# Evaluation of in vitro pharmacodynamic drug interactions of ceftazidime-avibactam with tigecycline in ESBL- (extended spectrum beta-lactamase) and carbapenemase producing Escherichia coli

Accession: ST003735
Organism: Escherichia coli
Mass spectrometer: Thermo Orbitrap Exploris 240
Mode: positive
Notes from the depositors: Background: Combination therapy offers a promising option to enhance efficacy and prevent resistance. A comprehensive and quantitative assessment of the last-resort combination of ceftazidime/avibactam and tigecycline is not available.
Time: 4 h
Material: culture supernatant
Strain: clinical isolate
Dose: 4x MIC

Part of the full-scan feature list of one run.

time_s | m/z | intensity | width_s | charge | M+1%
480 | 120.081 | 2.4e6 | 5 | - | -
480 | 535.251 | 1.9e6 | 7 | 1 | 23
480 | 879.456 | 1.8e6 | 10 | 1 | 41
480 | 364.198 | 8.7e5 | 6 | 1 | 21
480 | 674.350 | 7.1e5 | 10 | 1 | 45
480 | 352.154 | 5.3e5 | 11 | 1 | 19
481 | 290.171 | 3.6e6 | 6 | 1 | 11
481 | 104.071 | 3.3e6 | 5 | - | -
481 | 175.108 | 1.7e6 | 10 | 1 | 10
481 | 229.118 | 1.0e6 | 5 | - | -
481 | 280.141 | 8.1e5 | 5 | - | -
481 | 160.097 | 6.6e5 | 18 | - | -
481 | 70.064 | 6.3e5 | 16 | - | -
481 | 346.197 | 5.6e5 | 5 | - | -
482 | 72.081 | 5.6e6 | 16 | - | -
482 | 188.105 | 1.5e6 | 5 | - | -
482 | 344.145 | 9.5e5 | 6 | 1 | 10
482 | 217.082 | 3.3e6 | 5 | - | -
483 | 74.060 | 9.8e5 | 4 | - | -
483 | 338.050 | 9.6e5 | 10 | - | -
483 | 285.047 | 7.5e5 | 10 | - | -
483 | 713.066 | 6.5e5 | 10 | 1 | 18
483 | 711.069 | 5.9e5 | 9 | - | -
483 | 267.101 | 5.7e5 | 13 | - | -
483 | 336.053 | 5.0e5 | 10 | - | -
484 | 340.047 | 7.4e5 | 10 | - | -
485 | 86.096 | 4.8e6 | 4 | - | -
485 | 187.102 | 7.1e5 | 10 | - | -
486 | 182.048 | 5.3e5 | 6 | - | -
487 | 305.134 | 4.5e6 | 5 | 1 | 13
487 | 277.085 | 3.4e6 | 7 | 1 | 10
487 | 130.050 | 2.1e6 | 6 | - | -
487 | 424.208 | 6.2e5 | 6 | 1 | 18
489 | 185.092 | 1.2e6 | 6 | - | -
489 | 359.265 | 9.3e5 | 6 | - | -
489 | 197.128 | 6.4e5 | 11 | - | -
489 | 385.219 | 4.9e5 | 15 | 1 | 21
490 | 258.108 | 7.6e5 | 4 | 1 | 26
490 | 305.113 | 6.5e5 | 6 | 1 | 17
490 | 447.245 | 5.7e5 | 7 | - | -
490 | 227.139 | 5.5e5 | 28 | 1 | 18
491 | 279.137 | 6.4e6 | 6 | 1 | 12
491 | 269.161 | 5.9e6 | 6 | 1 | 12
491 | 118.086 | 5.7e6 | 7 | - | -
491 | 344.181 | 4.9e6 | 6 | 1 | 18
491 | 86.096 | 4.9e6 | 8 | - | -
491 | 263.139 | 2.9e6 | 11 | 1 | 16
491 | 230.150 | 2.7e6 | 7 | 1 | 10
491 | 130.050 | 2.6e6 | 4 | 1 | 6
491 | 257.149 | 2.5e6 | 11 | - | -
491 | 192.087 | 2.2e6 | 12 | 1 | 8
491 | 169.097 | 1.4e6 | 6 | 1 | 10
491 | 174.087 | 1.1e6 | 6 | - | -
491 | 267.109 | 9.6e5 | 5 | - | -
491 | 148.060 | 9.6e5 | 9 | - | -
491 | 199.108 | 9.3e5 | 7 | 1 | 10
491 | 253.118 | 9.2e5 | 5 | 1 | 16
491 | 336.159 | 8.5e5 | 5 | - | -
491 | 320.181 | 8.5e5 | 8 | 1 | 15
491 | 265.155 | 8.0e5 | 35 | 1 | 17
491 | 225.123 | 7.6e5 | 10 | - | -
491 | 244.137 | 7.3e5 | 10 | - | -
491 | 410.203 | 7.3e5 | 4 | - | -
491 | 241.155 | 7.0e5 | 13 | - | -
491 | 292.129 | 6.9e5 | 8 | - | -
491 | 291.134 | 6.3e5 | 9 | - | -
491 | 322.139 | 6.2e5 | 6 | - | -
491 | 582.288 | 6.1e5 | 5 | - | -
491 | 239.139 | 5.8e5 | 11 | 1 | 14
492 | 401.287 | 1.0e6 | 6 | 1 | 20
492 | 291.097 | 8.9e5 | 4 | - | -
492 | 531.277 | 8.8e5 | 6 | 1 | 25
492 | 211.144 | 8.2e5 | 11 | - | -
492 | 281.149 | 6.1e5 | 10 | - | -
493 | 242.938 | 1.3e6 | 4 | - | -
493 | 265.116 | 6.2e5 | 5 | - | -
493 | 231.972 | 5.0e5 | 3 | - | -
494 | 82.945 | 4.6e6 | 4 | - | -
494 | 162.998 | 3.5e6 | 4 | - | -
494 | 184.980 | 2.9e6 | 4 | - | -
494 | 252.967 | 2.2e6 | 4 | - | -
494 | 309.988 | 2.0e6 | 6 | 1 | 9
494 | 279.131 | 8.5e5 | 5 | - | -
494 | 242.001 | 7.5e5 | 5 | - | -
494 | 377.976 | 6.4e5 | 4 | - | -
494 | 388.942 | 5.8e5 | 5 | - | -
494 | 320.954 | 5.5e5 | 5 | - | -
494 | 456.929 | 5.1e5 | 5 | - | -
495 | 546.830 | 2.5e6 | 9 | - | -
495 | 614.818 | 2.2e6 | 8 | - | -
495 | 70.065 | 2.1e6 | 3 | - | -
495 | 682.805 | 1.8e6 | 8 | 1 | 9
495 | 616.814 | 1.5e6 | 8 | 1 | 8
495 | 548.827 | 1.5e6 | 9 | - | -
495 | 750.792 | 1.4e6 | 8 | - | -
495 | 694.830 | 1.3e6 | 7 | 1 | 11
495 | 818.779 | 9.8e5 | 7 | 1 | 16
495 | 284.910 | 8.5e5 | 10 | - | -
495 | 752.789 | 7.3e5 | 8 | 1 | 16
495 | 886.767 | 5.5e5 | 7 | 1 | 27
